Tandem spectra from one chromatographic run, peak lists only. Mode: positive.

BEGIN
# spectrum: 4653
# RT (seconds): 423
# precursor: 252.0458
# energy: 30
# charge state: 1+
m/z | Int.
53.1493 | 9
54.6088 | 9
72.3354 | 11
99.5553 | 10
141.2043 | 10
152.9940 | 13
175.3898 | 10
213.4536 | 100
229.0070 | 11
END

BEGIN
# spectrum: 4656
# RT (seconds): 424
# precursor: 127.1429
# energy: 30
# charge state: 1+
m/z | Int.
66.1156 | 7
68.1296 | 20
127.1429 | 100
END

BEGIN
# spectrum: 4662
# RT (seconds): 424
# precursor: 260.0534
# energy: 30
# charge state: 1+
m/z | Int.
63.1943 | 6
67.4598 | 6
108.7486 | 8
137.4088 | 6
200.8357 | 6
214.3769 | 34
260.0538 | 100
END

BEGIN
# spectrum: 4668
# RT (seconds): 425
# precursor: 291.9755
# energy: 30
m/z | Int.
122.9245 | 14
123.9279 | 5
208.0140 | 100
END

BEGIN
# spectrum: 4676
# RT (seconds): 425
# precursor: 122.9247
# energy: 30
m/z | Int.
65.8908 | 61
68.0282 | 71
80.0496 | 100
END

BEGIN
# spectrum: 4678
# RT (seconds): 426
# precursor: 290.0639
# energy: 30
m/z | Int.
60.4592 | 3
77.3413 | 2
128.0711 | 5
217.6543 | 9
290.0643 | 100
END

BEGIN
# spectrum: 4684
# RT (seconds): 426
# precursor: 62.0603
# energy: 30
m/z | Int.
62.0603 | 100
END

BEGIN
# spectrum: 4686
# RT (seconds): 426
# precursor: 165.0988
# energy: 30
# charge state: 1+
m/z | Int.
136.1007 | 1
137.1066 | 3
138.1131 | 5
139.1195 | 2
148.0873 | 1
165.0989 | 100
END

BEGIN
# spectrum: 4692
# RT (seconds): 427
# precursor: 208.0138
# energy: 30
m/z | Int.
86.0601 | 13
91.0542 | 5
92.0576 | 8
119.0492 | 13
120.0527 | 31
147.0440 | 11
148.0475 | 44
149.0267 | 7
175.0392 | 10
176.0425 | 100
180.0734 | 6
208.0143 | 10
END

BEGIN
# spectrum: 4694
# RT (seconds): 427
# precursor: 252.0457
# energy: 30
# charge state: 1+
m/z | Int.
85.0282 | 25
90.0549 | 100
90.1225 | 19
235.1815 | 21
END

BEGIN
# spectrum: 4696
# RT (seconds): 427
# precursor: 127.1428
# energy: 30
m/z | Int.
66.1156 | 7
68.1296 | 19
127.1428 | 100
END

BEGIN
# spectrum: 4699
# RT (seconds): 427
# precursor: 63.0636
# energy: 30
m/z | Int.
55.6406 | 1
57.8253 | 1
63.0636 | 100
END

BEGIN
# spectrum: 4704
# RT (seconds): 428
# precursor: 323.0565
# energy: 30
m/z | Int.
102.0703 | 1
110.9283 | 2
152.9349 | 2
154.9328 | 3
161.0710 | 22
194.9031 | 2
200.9495 | 1
259.0584 | 2
312.3297 | 2
323.0565 | 100
END

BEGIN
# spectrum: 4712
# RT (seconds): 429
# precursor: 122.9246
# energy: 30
m/z | Int.
80.0494 | 100
105.0366 | 48
END

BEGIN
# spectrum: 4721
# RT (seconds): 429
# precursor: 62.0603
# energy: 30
m/z | Int.
62.0603 | 100
END

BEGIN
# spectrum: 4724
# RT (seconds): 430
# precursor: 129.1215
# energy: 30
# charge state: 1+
m/z | Int.
100.0950 | 5
112.0950 | 100
129.1215 | 35
END

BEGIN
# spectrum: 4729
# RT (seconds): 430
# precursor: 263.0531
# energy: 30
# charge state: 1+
m/z | Int.
74.9628 | 2
142.9830 | 2
168.7897 | 2
202.1259 | 4
263.0531 | 100
END

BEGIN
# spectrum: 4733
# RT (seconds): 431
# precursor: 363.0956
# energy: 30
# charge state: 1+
m/z | Int.
363.0958 | 100
END

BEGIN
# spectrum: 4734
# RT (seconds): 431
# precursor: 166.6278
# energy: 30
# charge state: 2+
m/z | Int.
65.0058 | 35
70.0655 | 8
72.0809 | 60
92.5817 | 13
93.0699 | 10
97.0762 | 38
110.0799 | 17
112.0873 | 6
114.1027 | 81
120.0809 | 64
121.0846 | 13
134.6286 | 43
137.1038 | 7
138.1279 | 31
155.1544 | 9
158.1145 | 28
178.1012 | 8
202.1263 | 100
203.1302 | 7
209.1770 | 8
209.2020 | 11
251.2231 | 22
END

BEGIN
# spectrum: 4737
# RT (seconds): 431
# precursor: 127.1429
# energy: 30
m/z | Int.
66.1156 | 8
68.1296 | 18
127.1429 | 100
END

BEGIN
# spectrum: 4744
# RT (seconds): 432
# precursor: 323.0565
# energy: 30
m/z | Int.
119.0526 | 2
147.0477 | 8
161.0713 | 6
259.0571 | 2
323.0565 | 100
END

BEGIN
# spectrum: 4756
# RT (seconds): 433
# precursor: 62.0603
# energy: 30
m/z | Int.
51.0279 | 1
54.0740 | 1
55.0811 | 1
59.9177 | 1
59.9437 | 1
60.0581 | 1
62.0603 | 100
END

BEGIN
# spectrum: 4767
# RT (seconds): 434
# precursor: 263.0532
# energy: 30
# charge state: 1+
m/z | Int.
93.0575 | 8
95.0856 | 18
192.1195 | 14
213.1276 | 28
213.1534 | 51
263.0527 | 100
END

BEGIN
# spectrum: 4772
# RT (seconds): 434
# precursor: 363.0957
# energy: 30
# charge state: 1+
m/z | Int.
92.0753 | 2
204.8279 | 2
245.0634 | 2
336.7518 | 2
363.0980 | 100
END

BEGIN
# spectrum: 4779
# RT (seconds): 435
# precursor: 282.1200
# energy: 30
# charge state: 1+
m/z | Int.
150.0776 | 100
282.1199 | 10
END

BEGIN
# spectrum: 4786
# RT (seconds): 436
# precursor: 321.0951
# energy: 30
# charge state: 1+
m/z | Int.
217.6038 | 2
321.0949 | 100
END

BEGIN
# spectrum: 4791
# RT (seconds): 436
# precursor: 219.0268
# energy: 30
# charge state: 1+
m/z | Int.
95.0493 | 32
127.0458 | 16
137.8543 | 14
141.0006 | 67
183.0683 | 17
185.8938 | 15
219.0271 | 100
END

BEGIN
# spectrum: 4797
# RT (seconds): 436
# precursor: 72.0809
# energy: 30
m/z | Int.
55.0546 | 1
72.0808 | 100
END

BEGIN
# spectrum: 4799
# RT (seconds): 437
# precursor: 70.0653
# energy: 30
m/z | Int.
68.0496 | 2
70.0652 | 100
END

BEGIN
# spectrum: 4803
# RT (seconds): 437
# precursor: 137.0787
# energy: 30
m/z | Int.
71.0687 | 13
72.0809 | 45
73.0842 | 100
102.0451 | 7
120.0565 | 18
137.0825 | 6
END

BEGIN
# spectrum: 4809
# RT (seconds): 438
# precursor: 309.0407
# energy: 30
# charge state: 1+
m/z | Int.
51.0367 | 1
59.0493 | 1
236.9324 | 4
309.0408 | 100
END

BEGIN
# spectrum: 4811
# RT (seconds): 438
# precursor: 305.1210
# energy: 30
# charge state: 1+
m/z | Int.
188.9349 | 1
305.1209 | 100
END

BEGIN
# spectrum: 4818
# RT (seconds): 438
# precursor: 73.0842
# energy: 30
m/z | Int.
56.0580 | 1
73.0842 | 100
END

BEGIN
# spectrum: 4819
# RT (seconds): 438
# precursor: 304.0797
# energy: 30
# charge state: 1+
m/z | Int.
57.0321 | 1
57.9864 | 1
74.0276 | 1
148.9859 | 1
206.0693 | 1
217.9820 | 1
304.0795 | 100
END

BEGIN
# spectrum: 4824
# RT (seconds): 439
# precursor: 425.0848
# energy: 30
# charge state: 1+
m/z | Int.
425.0848 | 100
425.1359 | 3
END

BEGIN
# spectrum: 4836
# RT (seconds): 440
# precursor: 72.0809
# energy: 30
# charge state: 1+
m/z | Int.
55.0546 | 2
72.0809 | 100
END

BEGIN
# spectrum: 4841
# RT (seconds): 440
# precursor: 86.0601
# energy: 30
m/z | Int.
69.0337 | 4
86.0601 | 100
END

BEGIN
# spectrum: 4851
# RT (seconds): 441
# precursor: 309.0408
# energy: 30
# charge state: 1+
m/z | Int.
215.9850 | 1
264.9992 | 1
309.0407 | 100
END

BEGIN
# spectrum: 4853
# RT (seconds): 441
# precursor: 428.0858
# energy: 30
m/z | Int.
70.8944 | 2
107.0265 | 2
185.0430 | 2
207.0652 | 3
216.7520 | 6
225.9803 | 2
248.1387 | 2
265.0685 | 4
266.0715 | 6
340.1076 | 8
393.1281 | 3
403.1152 | 2
428.0827 | 100
END

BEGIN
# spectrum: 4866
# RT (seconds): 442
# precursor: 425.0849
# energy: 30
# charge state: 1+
m/z | Int.
218.1217 | 1
425.0847 | 100
END

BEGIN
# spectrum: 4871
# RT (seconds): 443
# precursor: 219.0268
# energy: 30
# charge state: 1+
m/z | Int.
103.0947 | 17
168.8391 | 16
195.7678 | 17
219.0276 | 100
END

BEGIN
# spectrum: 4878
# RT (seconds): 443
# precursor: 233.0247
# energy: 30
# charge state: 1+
m/z | Int.
78.0770 | 2
91.9700 | 2
98.9498 | 2
109.0106 | 2
216.0873 | 2
216.2109 | 4
216.2325 | 3
233.0249 | 100
END

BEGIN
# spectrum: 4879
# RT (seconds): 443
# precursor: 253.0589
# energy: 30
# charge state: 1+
m/z | Int.
115.8842 | 1
212.8246 | 1
235.1080 | 1
253.0588 | 100
END

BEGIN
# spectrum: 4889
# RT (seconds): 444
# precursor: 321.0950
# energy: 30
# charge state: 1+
m/z | Int.
208.8890 | 1
321.0949 | 100
END

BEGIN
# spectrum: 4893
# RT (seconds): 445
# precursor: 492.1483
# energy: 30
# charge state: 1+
m/z | Int.
123.0315 | 1
133.0647 | 1
213.8690 | 2
492.1481 | 100
END

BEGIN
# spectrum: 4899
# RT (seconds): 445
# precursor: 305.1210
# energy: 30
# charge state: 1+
m/z | Int.
143.0340 | 1
305.1208 | 100
END

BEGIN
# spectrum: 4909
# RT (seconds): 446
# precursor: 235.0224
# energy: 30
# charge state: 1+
m/z | Int.
83.9693 | 4
147.0477 | 7
235.0224 | 100
END

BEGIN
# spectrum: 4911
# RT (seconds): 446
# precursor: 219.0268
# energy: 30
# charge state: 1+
m/z | Int.
60.4952 | 14
72.7864 | 14
136.0663 | 17
219.0264 | 100
END

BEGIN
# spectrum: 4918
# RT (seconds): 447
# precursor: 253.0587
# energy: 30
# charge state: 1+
m/z | Int.
59.0606 | 3
67.0543 | 2
101.1146 | 2
133.8820 | 2
147.0476 | 2
149.0434 | 2
189.8555 | 2
208.0651 | 3
215.7602 | 2
217.1601 | 5
235.0720 | 3
253.0592 | 100
END

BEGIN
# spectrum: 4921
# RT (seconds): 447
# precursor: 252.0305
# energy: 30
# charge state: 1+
m/z | Int.
63.0046 | 1
63.0089 | 1
252.0305 | 100
END

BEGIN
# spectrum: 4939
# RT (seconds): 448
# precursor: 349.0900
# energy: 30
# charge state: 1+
m/z | Int.
349.0900 | 100
END

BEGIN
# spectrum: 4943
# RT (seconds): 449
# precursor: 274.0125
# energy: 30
m/z | Int.
67.0277 | 1
274.0125 | 100
END

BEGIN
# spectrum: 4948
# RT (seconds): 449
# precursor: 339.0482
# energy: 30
m/z | Int.
69.0700 | 30
88.9593 | 3
133.0687 | 5
161.0633 | 48
169.8170 | 3
177.0661 | 3
201.0156 | 10
207.0659 | 11
215.0382 | 3
240.0076 | 3
275.9197 | 3
321.0580 | 24
324.7643 | 3
339.0464 | 100
END

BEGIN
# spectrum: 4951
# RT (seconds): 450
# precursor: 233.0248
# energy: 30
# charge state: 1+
m/z | Int.
148.0057 | 3
193.0529 | 2
233.0249 | 100
END

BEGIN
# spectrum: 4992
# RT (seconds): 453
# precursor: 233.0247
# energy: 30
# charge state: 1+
m/z | Int.
74.0600 | 41
148.0038 | 38
215.0522 | 46
233.0218 | 100
END

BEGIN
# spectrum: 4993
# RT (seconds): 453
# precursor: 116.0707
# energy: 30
m/z | Int.
70.0653 | 100
116.0707 | 26
END

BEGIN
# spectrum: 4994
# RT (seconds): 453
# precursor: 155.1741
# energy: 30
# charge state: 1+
m/z | Int.
69.1374 | 26
87.0442 | 36
155.1741 | 100
END

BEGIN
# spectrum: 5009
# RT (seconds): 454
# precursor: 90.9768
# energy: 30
m/z | Int.
55.2236 | 97
59.4858 | 99
68.8176 | 91
75.3607 | 94
81.5801 | 99
84.4446 | 100
END

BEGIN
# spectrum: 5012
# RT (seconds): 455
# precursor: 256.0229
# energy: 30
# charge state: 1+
m/z | Int.
152.9594 | 100
256.0227 | 11
END

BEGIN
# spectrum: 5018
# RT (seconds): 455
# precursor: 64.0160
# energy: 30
m/z | Int.
51.7551 | 72
51.8501 | 72
52.5311 | 70
53.7718 | 80
55.1760 | 88
55.4366 | 75
55.5944 | 67
55.8649 | 95
56.2971 | 81
56.8974 | 80
57.4456 | 74
58.7967 | 87
59.0953 | 81
59.3386 | 96
59.9940 | 88
61.7916 | 81
62.2364 | 100
END

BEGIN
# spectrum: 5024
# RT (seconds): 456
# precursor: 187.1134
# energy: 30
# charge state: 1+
m/z | Int.
125.0211 | 100
187.1134 | 35
END

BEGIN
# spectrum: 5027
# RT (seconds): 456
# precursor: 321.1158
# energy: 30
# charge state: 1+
m/z | Int.
321.0266 | 1
321.1156 | 100
321.1870 | 1
321.2048 | 1
END

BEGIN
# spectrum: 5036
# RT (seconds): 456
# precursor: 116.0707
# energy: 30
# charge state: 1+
m/z | Int.
70.0653 | 100
116.0707 | 26
END

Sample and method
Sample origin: Arabidopsis thaliana
Mass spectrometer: Thermo Q Exactive HF hybrid Orbitrap
Sample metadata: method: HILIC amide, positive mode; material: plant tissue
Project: Arabidopsis Nit1 knockout metabolomics
Accession: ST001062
